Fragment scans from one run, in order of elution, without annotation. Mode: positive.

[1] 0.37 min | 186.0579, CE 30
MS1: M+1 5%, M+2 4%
m/e	Abundance
186.058	100
168.048	3
106.065	6
93.057	1

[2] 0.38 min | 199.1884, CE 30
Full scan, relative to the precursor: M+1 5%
m/e	Abundance
199.189	100
123.117	1
100.076	1
82.945	1
80.948	2
74.096	2

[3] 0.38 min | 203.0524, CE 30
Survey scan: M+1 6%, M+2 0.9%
m/e	Abundance
203.053	100
186.849	1
92.004	1
79.944	1
75.938	1

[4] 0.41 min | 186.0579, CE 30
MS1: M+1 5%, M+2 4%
m/e	Abundance
186.058	100
168.048	2
106.065	6
93.057	1

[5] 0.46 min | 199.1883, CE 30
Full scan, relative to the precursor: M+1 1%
m/e	Abundance
199.189	100
100.076	1
74.096	2

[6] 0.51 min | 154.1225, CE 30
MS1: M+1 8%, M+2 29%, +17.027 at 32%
m/e	Abundance
154.122	100
95.085	1

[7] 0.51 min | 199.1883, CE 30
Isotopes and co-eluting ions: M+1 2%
m/e	Abundance
199.189	100
100.075	1
74.096	3

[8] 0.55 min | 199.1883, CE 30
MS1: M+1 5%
m/e	Abundance
199.189	100
100.075	1
74.096	2

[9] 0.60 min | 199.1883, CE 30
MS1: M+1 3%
m/e	Abundance
199.189	100
100.075	1
74.097	2

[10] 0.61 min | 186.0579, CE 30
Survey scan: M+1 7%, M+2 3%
m/e	Abundance
186.058	100
168.047	2
106.065	6
93.057	1

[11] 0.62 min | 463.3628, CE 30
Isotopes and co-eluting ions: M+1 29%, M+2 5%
m/e	Abundance
88.112	100

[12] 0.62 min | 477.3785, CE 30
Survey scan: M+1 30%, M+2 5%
m/e	Abundance
376.260	2
102.128	100

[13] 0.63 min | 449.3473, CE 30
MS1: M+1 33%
m/e	Abundance
449.348	8
376.259	22
74.096	100

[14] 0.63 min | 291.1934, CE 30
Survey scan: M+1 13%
m/e	Abundance
291.193	35
274.216	100
219.040	20
219.019	26
207.137	24

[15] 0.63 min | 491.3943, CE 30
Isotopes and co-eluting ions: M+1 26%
m/e	Abundance
116.143	100
74.096	3

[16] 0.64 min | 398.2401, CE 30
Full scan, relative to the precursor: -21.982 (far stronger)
m/e	Abundance
398.364	1
398.241	100

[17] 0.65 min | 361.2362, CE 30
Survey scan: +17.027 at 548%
m/e	Abundance
361.240	80
238.021	54
219.030	100
152.906	56

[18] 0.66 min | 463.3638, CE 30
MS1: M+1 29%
m/e	Abundance
463.363	3
88.112	100

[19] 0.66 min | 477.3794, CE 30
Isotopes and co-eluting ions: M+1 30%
m/e	Abundance
213.323	2
102.128	100

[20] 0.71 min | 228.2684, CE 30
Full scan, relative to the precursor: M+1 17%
m/e	Abundance
228.268	100
228.227	1
228.105	2

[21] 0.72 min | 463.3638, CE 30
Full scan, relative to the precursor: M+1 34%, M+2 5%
m/e	Abundance
88.112	100

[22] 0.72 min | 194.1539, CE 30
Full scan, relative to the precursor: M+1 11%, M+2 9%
m/e	Abundance
194.154	100
135.044	7
98.060	1

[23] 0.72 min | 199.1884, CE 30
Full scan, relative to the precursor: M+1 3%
m/e	Abundance
199.189	100
100.076	1
80.948	1
74.096	3

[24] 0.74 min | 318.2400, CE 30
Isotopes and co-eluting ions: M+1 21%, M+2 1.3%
m/e	Abundance
318.240	100
79.556	1

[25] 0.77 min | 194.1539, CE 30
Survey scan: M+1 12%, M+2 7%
m/e	Abundance
194.154	100
135.044	7
98.060	2

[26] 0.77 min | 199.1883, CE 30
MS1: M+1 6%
m/e	Abundance
199.189	100
80.948	1
74.096	2

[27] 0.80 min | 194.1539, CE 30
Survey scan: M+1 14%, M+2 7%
m/e	Abundance
194.154	100
135.044	7
98.060	2

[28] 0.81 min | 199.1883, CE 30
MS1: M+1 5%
m/e	Abundance
199.189	100
100.076	1
80.948	1
74.096	2

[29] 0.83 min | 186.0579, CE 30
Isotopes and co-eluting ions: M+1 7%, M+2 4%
m/e	Abundance
186.058	100
168.047	2
106.065	6
93.057	1

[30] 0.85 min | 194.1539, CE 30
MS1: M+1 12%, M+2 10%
m/e	Abundance
194.154	100
135.044	7
98.060	1

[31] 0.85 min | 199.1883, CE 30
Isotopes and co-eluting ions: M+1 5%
m/e	Abundance
199.189	100
80.948	1
74.096	2

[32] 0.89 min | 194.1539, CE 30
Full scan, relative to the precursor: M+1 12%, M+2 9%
m/e	Abundance
194.154	100
135.044	7
104.071	1
98.060	2

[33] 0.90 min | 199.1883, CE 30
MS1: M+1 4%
m/e	Abundance
199.189	100
100.076	1
80.948	1
74.096	2

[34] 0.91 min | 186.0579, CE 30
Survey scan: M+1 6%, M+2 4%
m/e	Abundance
186.058	100
168.048	2
106.065	6
93.057	1

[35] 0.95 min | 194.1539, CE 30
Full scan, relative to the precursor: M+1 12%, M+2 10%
m/e	Abundance
194.154	100
135.044	6
98.060	1

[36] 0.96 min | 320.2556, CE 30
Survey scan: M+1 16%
m/e	Abundance
320.256	100
219.029	1
80.065	1

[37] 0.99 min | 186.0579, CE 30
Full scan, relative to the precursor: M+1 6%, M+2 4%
m/e	Abundance
186.058	100
168.047	2
106.065	6
93.057	1

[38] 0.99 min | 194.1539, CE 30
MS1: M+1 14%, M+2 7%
m/e	Abundance
194.154	100
135.044	6
98.060	1

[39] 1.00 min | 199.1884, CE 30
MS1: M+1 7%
m/e	Abundance
199.189	100
100.076	1
80.948	1
74.096	2

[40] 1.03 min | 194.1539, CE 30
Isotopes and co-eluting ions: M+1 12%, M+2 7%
m/e	Abundance
194.154	100
135.044	7
98.060	2

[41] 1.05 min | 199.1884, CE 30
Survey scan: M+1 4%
m/e	Abundance
199.189	100
100.076	1
80.948	1
74.096	2

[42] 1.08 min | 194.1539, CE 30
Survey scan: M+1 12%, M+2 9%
m/e	Abundance
194.154	100
135.044	6
98.060	1

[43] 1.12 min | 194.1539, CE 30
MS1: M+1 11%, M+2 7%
m/e	Abundance
194.154	100
135.044	6
98.060	1

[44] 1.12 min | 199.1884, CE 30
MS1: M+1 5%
m/e	Abundance
199.189	100
100.076	1
74.096	2

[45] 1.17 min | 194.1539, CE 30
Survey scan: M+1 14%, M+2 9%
m/e	Abundance
194.154	100
135.044	7
98.060	1

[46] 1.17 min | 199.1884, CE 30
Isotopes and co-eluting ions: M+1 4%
m/e	Abundance
199.189	100
100.076	1
80.948	1
74.096	2

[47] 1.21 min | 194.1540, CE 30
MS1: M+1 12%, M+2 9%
m/e	Abundance
194.154	100
135.044	7
98.060	1

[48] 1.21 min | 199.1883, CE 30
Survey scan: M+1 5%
m/e	Abundance
199.189	100
100.076	1
74.096	2

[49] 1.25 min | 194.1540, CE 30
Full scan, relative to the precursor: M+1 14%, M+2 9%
m/e	Abundance
194.154	100
135.044	6
98.060	2

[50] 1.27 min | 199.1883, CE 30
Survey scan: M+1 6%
m/e	Abundance
199.189	100
80.948	1
74.096	2

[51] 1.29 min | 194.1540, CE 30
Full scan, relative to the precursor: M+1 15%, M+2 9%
m/e	Abundance
194.154	100
135.044	6
98.060	1

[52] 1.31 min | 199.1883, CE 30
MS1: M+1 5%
m/e	Abundance
199.189	100
100.075	1
83.086	1
80.948	1
74.096	2

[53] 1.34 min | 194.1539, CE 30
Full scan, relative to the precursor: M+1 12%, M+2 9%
m/e	Abundance
194.154	100
135.044	6
98.060	1
84.044	1

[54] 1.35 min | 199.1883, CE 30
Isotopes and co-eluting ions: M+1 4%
m/e	Abundance
199.189	100
100.076	1
80.948	1
74.096	2

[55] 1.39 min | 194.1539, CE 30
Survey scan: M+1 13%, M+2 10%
m/e	Abundance
194.154	100
135.044	7
98.060	1
84.044	1

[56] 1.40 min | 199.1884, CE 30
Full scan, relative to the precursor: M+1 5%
m/e	Abundance
199.189	100
100.076	1
80.948	1
74.096	2

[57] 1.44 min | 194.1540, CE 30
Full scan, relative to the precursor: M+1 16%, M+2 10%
m/e	Abundance
194.154	100
135.044	6
98.060	1

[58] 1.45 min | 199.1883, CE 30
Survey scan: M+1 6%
m/e	Abundance
199.189	100
80.948	1
74.096	2

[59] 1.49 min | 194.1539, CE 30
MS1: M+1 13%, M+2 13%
m/e	Abundance
194.154	100
135.044	7
98.060	1

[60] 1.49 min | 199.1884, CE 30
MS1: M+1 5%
m/e	Abundance
199.189	100
100.076	1
80.948	1
74.096	2

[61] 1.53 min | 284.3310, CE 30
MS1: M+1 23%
m/e	Abundance
284.331	100
80.948	1
71.084	1
71.079	1

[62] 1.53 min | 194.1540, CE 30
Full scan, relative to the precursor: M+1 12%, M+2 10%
m/e	Abundance
194.154	100
135.044	6
98.060	1

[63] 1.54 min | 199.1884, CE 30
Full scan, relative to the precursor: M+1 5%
m/e	Abundance
199.189	100
111.117	3
100.076	1
83.086	1
80.948	1
74.096	2

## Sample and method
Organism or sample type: Homo sapiens
MS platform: Thermo Q Exactive HF hybrid Orbitrap
Sample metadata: time: 6 days; genotype: HADHA mutant; mass range: lowmz; material: iPSC-derived cardiomyocytes; treatment: fatty acid supplementation; method: reversed phase C18, positive mode
Data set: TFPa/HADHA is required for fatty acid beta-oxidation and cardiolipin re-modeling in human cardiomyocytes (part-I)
